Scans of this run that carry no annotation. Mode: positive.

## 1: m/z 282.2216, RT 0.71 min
57.012 65
58.912 19
65.021 48
71.032 30
73.061 34
73.978 18
85.061 26
87.012 28
91.117 32
109.038 36
115.032 27
122.987 19
165.870 29
170.107 20
221.129 17
236.113 27
265.959 22
267.914 100

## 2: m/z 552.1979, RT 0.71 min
149.008 23
166.999 22
221.056 61
222.032 18
223.033 38
225.031 42
226.998 30
239.118 100
240.052 35
241.021 60
295.106 25
296.041 13
296.998 39
299.031 26
299.912 13
301.094 28
355.041 17
371.136 37

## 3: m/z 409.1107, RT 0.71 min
64.954 39
69.075 25
91.024 52
100.979 33
136.975 22
228.826 54
229.913 24
271.095 71
271.922 100
310.999 27
322.271 65
323.198 19
324.981 21
334.243 23
341.853 20
342.383 19
392.011 36
392.329 19

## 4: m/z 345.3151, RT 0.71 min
57.038 28
83.037 50
95.000 28
97.071 22
101.015 25
107.131 34
112.995 29
135.134 30
154.958 21
177.053 41
189.121 41
204.149 30
221.950 100
236.807 23
275.217 24
309.180 25
327.221 51
328.156 37

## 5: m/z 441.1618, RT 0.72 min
99.021 100
129.136 2
163.996 2
217.199 2
229.191 2
295.000 1
315.180 2
327.382 1
332.854 1
344.873 1
352.100 42
353.191 1
362.942 3
367.031 1
380.973 2
388.057 1
422.956 4
424.334 1

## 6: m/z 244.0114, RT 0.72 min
54.937 70
57.927 4
72.989 23
83.077 100
84.942 7
95.017 4
112.022 11
116.914 3
130.050 6
131.961 3
142.025 3
157.933 8
159.986 25
180.219 3
188.067 5
198.085 5
215.955 12
226.078 11

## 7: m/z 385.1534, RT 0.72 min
91.078 25
149.041 25
151.021 12
167.018 20
169.195 15
217.965 12
221.246 19
223.190 33
225.045 39
226.103 26
227.082 100
228.879 12
240.856 11
241.166 29
296.925 12
298.241 11
298.914 14
301.071 30

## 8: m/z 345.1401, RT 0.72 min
81.095 8
97.095 7
123.008 8
131.050 8
154.996 7
165.015 12
189.092 9
204.018 29
205.139 10
215.251 9
222.076 100
224.927 7
233.091 8
247.288 9
248.846 7
299.121 7
309.210 7
327.326 14

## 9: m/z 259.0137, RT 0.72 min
56.954 44
101.056 52
108.991 19
111.040 79
122.979 31
128.926 44
147.035 27
149.022 30
158.966 53
161.093 24
167.011 26
171.158 21
173.070 28
185.002 50
203.207 19
213.125 67
214.986 100
241.002 27

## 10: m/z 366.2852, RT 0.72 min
56.943 53
88.044 15
99.049 28
101.053 100
115.125 33
116.865 12
157.116 14
175.061 10
184.126 9
222.085 13
223.078 11
249.145 10
253.043 9
267.073 17
272.087 12
330.080 19
348.244 14
349.023 10

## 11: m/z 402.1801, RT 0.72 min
56.958 73
70.984 75
149.054 79
222.098 61
223.000 55
224.143 40
225.853 47
226.913 37
227.238 92
228.007 43
239.132 45
239.920 76
241.058 57
284.832 51
295.970 66
298.008 100
302.059 48
361.165 43

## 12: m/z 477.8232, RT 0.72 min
91.041 36
148.908 55
150.041 39
165.037 29
221.013 44
240.164 53
241.031 100
288.994 31
297.125 31
298.032 36
301.015 73
358.085 35
368.753 37
371.987 45
405.147 30
424.985 28
433.057 34
460.952 43

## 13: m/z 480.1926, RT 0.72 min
119.150 27
150.981 40
166.975 28
169.094 44
223.166 100
225.216 29
228.050 44
228.840 37
238.954 43
240.983 48
243.225 30
299.211 65
301.064 74
303.035 30
315.165 28
370.859 28
373.148 75
462.054 40

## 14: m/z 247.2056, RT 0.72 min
56.954 71
69.020 44
81.006 59
95.023 60
100.035 43
109.023 91
116.089 45
121.041 91
133.117 53
135.090 68
145.080 66
159.003 46
171.122 45
176.993 53
187.092 100
223.944 78
224.247 45
229.201 91

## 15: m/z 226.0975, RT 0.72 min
54.969 100
56.956 6
69.004 4
73.048 20
81.057 3
83.093 42
84.989 3
90.981 3
95.045 4
107.079 5
111.125 3
121.069 7
123.077 6
125.004 2
135.113 3
149.129 4
153.072 2
209.165 11

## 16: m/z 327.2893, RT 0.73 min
56.990 11
58.995 4
66.941 5
89.035 5
94.991 9
98.951 100
123.125 6
152.108 4
152.962 20
171.196 5
174.945 14
189.139 4
215.143 5
228.213 6
229.220 7
233.035 26
250.933 13
309.367 4

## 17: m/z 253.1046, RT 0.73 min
56.963 50
68.967 33
71.095 19
80.994 24
95.048 26
97.089 37
99.027 87
109.045 20
110.976 18
121.063 29
122.976 33
124.971 20
137.125 21
141.012 71
146.960 28
179.059 45
197.137 100
234.963 17

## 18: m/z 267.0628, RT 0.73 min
56.983 65
83.027 29
84.873 29
95.020 42
97.092 46
99.011 100
109.084 40
121.083 27
127.044 22
132.952 26
136.976 31
161.169 24
165.049 27
168.988 26
207.070 23
213.088 24
248.834 28
249.204 61

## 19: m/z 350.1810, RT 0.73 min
56.984 22
64.951 26
72.968 20
98.105 21
99.127 100
110.960 25
116.869 22
133.025 44
135.082 25
146.968 70
147.979 22
151.068 30
152.952 21
155.060 28
171.011 84
229.090 23
332.230 21
332.755 22

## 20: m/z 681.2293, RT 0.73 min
81.014 26
167.106 26
221.029 100
225.057 42
226.854 17
238.772 16
239.080 50
281.019 27
295.023 23
298.915 48
308.112 29
510.900 27
519.369 25
539.818 26
571.920 16
575.787 17
582.545 27
627.476 17

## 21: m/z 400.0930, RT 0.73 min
57.036 38
59.048 13
71.050 22
83.052 13
85.078 26
111.035 17
111.995 19
129.040 25
142.909 21
147.084 16
166.998 18
198.987 64
200.152 23
212.867 21
214.812 27
215.124 29
241.048 35
259.006 100

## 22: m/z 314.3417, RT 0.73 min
54.924 75
56.984 5
69.005 2
78.991 3
81.038 50
91.000 79
92.015 45
97.133 2
99.029 10
99.984 3
123.162 1
125.159 2
148.952 38
149.985 28
153.033 5
225.090 100
226.045 3
242.128 1

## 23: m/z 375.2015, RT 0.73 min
85.008 12
91.016 23
95.073 14
99.039 100
108.047 9
123.062 9
125.127 13
136.954 14
161.033 17
233.884 11
261.166 13
286.938 19
289.264 8
293.294 10
303.341 15
329.242 26
357.179 30
357.905 9

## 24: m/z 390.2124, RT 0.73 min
99.024 100
110.967 21
127.030 31
148.963 22
169.152 26
171.158 20
187.097 29
227.091 26
244.271 22
267.331 28
284.767 22
285.262 26
299.915 25
329.897 24
354.850 36
355.204 44
362.045 39
373.147 52

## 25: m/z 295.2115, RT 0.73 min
56.915 5
73.065 26
75.026 1
91.000 23
209.063 1
221.100 2
225.029 100
226.995 17
228.955 2
277.203 2

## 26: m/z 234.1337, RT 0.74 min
56.968 14
69.929 5
71.050 12
82.996 13
89.020 16
95.081 5
100.960 16
111.066 54
114.108 6
129.085 15
147.047 15
155.022 73
172.928 78
192.030 7
199.194 5
206.043 8
216.053 6
217.124 100

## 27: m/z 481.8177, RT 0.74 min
64.941 58
141.879 29
164.141 35
288.217 38
311.351 39
318.267 26
319.704 29
350.401 45
369.983 28
373.893 27
389.972 40
407.711 89
408.200 34
413.717 51
425.908 100
430.241 27
435.976 39
436.823 28

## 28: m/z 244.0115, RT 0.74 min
54.894 6
68.999 53
83.077 7
86.941 6
96.971 18
101.109 9
109.142 6
113.934 11
115.104 100
131.886 8
146.993 6
161.901 31
162.909 6
164.000 7
204.074 7
204.924 7
217.952 18
228.961 6

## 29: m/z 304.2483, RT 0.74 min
54.986 10
56.964 4
69.044 40
69.996 3
81.082 6
98.997 15
107.025 3
111.102 100
113.042 12
140.976 3
142.950 7
199.210 16
215.169 14
225.056 3
230.131 4
275.837 3
287.016 7
304.244 9

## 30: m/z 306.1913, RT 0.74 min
73.063 7
88.039 6
99.017 100
113.092 7
121.015 2
129.964 2
143.098 2
164.025 10
165.021 23
176.056 2
177.935 2
217.888 2
219.146 2
227.035 3
245.801 2
253.042 2
271.298 2
289.320 4

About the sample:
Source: Homo sapiens
Mass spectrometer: Orbitrap Eclipse
Run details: material: plasma (NIST SRM 1950 reference material); method: MS/MS in quadrupole linear ion trap
Title: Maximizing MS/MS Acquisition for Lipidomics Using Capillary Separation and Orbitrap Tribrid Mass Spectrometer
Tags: lipidomics, nanoLC, tribrid instrument
MassIVE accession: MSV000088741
